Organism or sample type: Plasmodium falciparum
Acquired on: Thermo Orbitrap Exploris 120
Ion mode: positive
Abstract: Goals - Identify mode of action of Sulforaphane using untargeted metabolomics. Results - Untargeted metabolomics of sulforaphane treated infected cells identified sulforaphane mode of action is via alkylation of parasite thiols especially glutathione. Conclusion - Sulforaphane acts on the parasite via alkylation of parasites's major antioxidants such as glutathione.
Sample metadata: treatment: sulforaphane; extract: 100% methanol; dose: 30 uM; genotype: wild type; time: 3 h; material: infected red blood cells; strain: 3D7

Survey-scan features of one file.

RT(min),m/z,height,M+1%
10.75,873.280,2.4e5,-
10.75,656.289,2.3e5,-
10.76,497.200,5.4e5,-
10.76,413.745,3.4e5,-
10.76,91.095,2.9e5,-
10.78,89.107,3.2e5,-
10.78,512.140,2.9e5,-
10.78,342.141,2.4e5,-
10.79,403.194,7.2e5,-
10.79,541.161,5.0e5,-
10.79,417.246,2.9e5,-
10.79,463.352,2.4e5,-
10.79,526.874,2.3e5,-
10.81,412.139,3.0e5,-
10.81,760.646,2.3e5,-
10.82,637.158,1.3e6,24
10.82,228.099,6.0e5,-
10.82,122.081,5.5e5,-
10.82,227.168,4.5e5,-
10.82,304.114,4.1e5,-
10.82,321.166,3.4e5,-
10.82,462.158,3.2e5,-
10.82,308.110,3.0e5,-
10.82,308.073,2.7e5,-
10.82,760.220,2.3e5,-
10.82,356.255,2.2e5,-
10.84,144.982,1.8e6,-
10.84,146.980,8.9e5,-
10.84,340.246,7.4e5,46
10.84,306.076,6.8e5,-
10.84,377.203,4.7e5,-
10.84,383.204,2.9e5,-
10.84,146.081,2.7e5,-
10.84,637.144,2.5e5,-
10.84,684.582,2.3e5,-
10.85,89.071,1.5e6,-
10.85,308.100,1.0e6,-
10.85,212.088,7.3e5,-
10.85,311.090,6.3e5,-
10.85,331.077,5.9e5,-
10.85,251.124,5.7e5,-
10.85,213.095,5.6e5,-
10.85,253.065,3.4e5,-
10.85,679.542,2.8e5,-
10.85,653.122,2.4e5,-
10.87,498.256,1.2e6,25
10.87,233.059,6.7e5,-
10.87,386.069,2.4e5,-
10.89,198.089,1.3e6,-
10.89,922.259,5.3e5,-
10.89,923.261,5.0e5,-
10.89,245.059,3.1e5,-
10.89,276.119,3.0e5,-
10.89,435.331,2.8e5,-
10.89,177.100,2.5e5,-
10.89,227.103,2.4e5,-
10.90,244.202,1.8e6,16
10.90,309.089,1.3e6,-
10.90,75.613,1.3e6,-
10.90,595.177,1.1e6,-
10.90,296.172,1.1e6,14
10.90,179.048,9.0e5,-
10.90,521.174,7.2e5,-
10.90,346.047,6.8e5,-
10.90,383.150,4.3e5,-
10.90,215.175,4.1e5,-
10.90,353.193,3.2e5,-
10.90,641.318,3.2e5,-
10.90,246.145,2.7e5,-
10.92,233.077,7.3e5,-
10.92,264.119,3.5e5,-
10.92,285.069,3.0e5,-
10.92,190.071,3.0e5,-
10.92,161.092,3.0e5,-
10.92,148.589,2.2e5,-
10.93,343.153,1.0e6,-
10.93,308.082,9.3e5,-
10.93,272.233,6.5e5,-
10.93,340.249,6.0e5,-
10.93,615.302,5.7e5,40
10.93,308.145,5.0e5,-
10.93,238.099,2.4e5,-
10.95,86.060,9.2e5,-
10.95,252.108,5.1e5,-
10.95,393.311,4.3e5,-
10.95,551.124,2.7e5,-
10.95,453.316,2.7e5,-
10.95,300.265,2.2e5,-
10.96,413.790,4.8e5,-
10.96,343.307,2.7e5,-
10.96,628.437,2.2e5,-
10.98,86.096,1.4e6,-
10.98,134.045,5.6e5,-
10.98,527.238,2.3e5,-
10.99,513.139,1.4e6,12
10.99,587.280,6.5e5,-
10.99,613.296,5.3e5,-
10.99,798.242,4.8e5,-
10.99,674.224,3.4e5,-
10.99,245.077,2.4e5,-
10.99,842.346,2.4e5,-
10.99,484.181,2.3e5,-
11.01,316.151,1.4e6,23
11.01,396.157,4.6e5,-
11.01,473.139,2.3e5,-
11.02,184.085,1.6e6,-
11.02,184.058,1.1e6,-
11.02,243.170,2.9e5,-
11.02,489.196,2.8e5,-
11.02,98.984,2.4e5,-
11.04,499.405,1.3e6,-
11.04,306.130,1.2e6,-
11.04,184.051,1.0e6,-
11.04,384.115,8.6e5,-
11.04,184.042,7.3e5,-
11.04,184.106,6.5e5,-
11.04,265.886,6.4e5,-
11.04,217.129,4.6e5,-
11.04,351.251,4.5e5,-
11.04,943.651,4.1e5,-
11.04,696.206,3.6e5,-
11.04,286.151,3.2e5,-
11.05,348.257,3.6e5,-
11.05,292.058,3.5e5,-
11.05,526.432,2.3e5,-
11.07,184.062,2.2e6,-
11.07,578.227,2.1e6,21
11.07,184.060,1.1e6,-
11.07,304.162,9.2e5,-
11.07,499.216,5.8e5,-
11.07,469.339,3.3e5,-
11.08,551.209,1.3e6,-
11.08,187.081,6.1e5,-
11.08,386.113,3.2e5,-
11.08,319.272,2.6e5,-
11.08,102.091,2.2e5,-
11.10,132.080,1.9e6,-
11.10,184.063,1.6e6,-
11.10,184.087,1.4e6,-
11.10,184.044,6.2e5,-
11.10,370.147,4.2e5,-
11.10,566.428,2.8e5,-
11.11,74.060,6.8e5,-
11.11,120.102,5.8e5,-
11.11,592.162,4.5e5,-
11.11,519.322,4.1e5,-
11.11,435.330,3.4e5,-
11.11,300.265,2.5e5,-
11.11,235.689,2.2e5,-
11.13,367.124,1.6e6,-
11.13,367.152,1.1e6,-
11.13,498.209,9.2e5,-
11.13,114.066,5.4e5,-
11.13,760.220,2.6e5,-
11.13,367.169,2.5e5,-
11.14,368.137,1.3e6,-
11.14,378.124,1.3e6,-
11.14,75.613,1.2e6,-
11.14,358.245,1.1e6,-
11.14,432.174,8.3e5,-
11.14,286.591,8.3e5,38
11.14,526.230,7.4e5,-
11.14,636.410,6.5e5,-
11.14,570.315,5.6e5,-
11.14,733.773,3.1e5,-
11.16,584.413,2.2e6,30
11.16,389.121,2.0e6,-
11.16,810.581,1.7e6,46
11.16,203.085,1.6e6,-
11.16,733.271,1.0e6,-
11.16,132.082,5.8e5,-
11.16,561.194,5.8e5,-
11.16,263.146,5.7e5,-
11.16,618.204,5.3e5,-
11.16,83.060,2.2e5,-
11.17,132.081,1.6e6,-
11.17,132.067,1.1e6,-
11.17,572.187,7.1e5,-
11.17,132.084,6.9e5,-
11.17,339.108,6.7e5,-
11.17,526.372,3.6e5,-
11.19,132.073,1.6e6,-
11.19,367.126,1.4e6,-
11.19,518.319,1.2e6,-
11.19,134.081,1.1e6,-
11.19,556.299,9.3e5,-
11.19,504.303,6.6e5,-
11.19,398.827,6.0e5,-
11.19,316.140,5.1e5,-
11.19,459.222,4.1e5,-
11.19,652.729,3.9e5,-
11.19,87.100,2.3e5,-
11.20,485.201,4.7e5,-
11.20,378.625,4.3e5,-
11.20,312.132,3.4e5,-
11.20,532.335,2.4e5,-
11.22,125.000,1.8e6,-
11.22,419.163,1.2e6,-
11.22,184.047,5.8e5,-
11.22,353.108,5.0e5,-
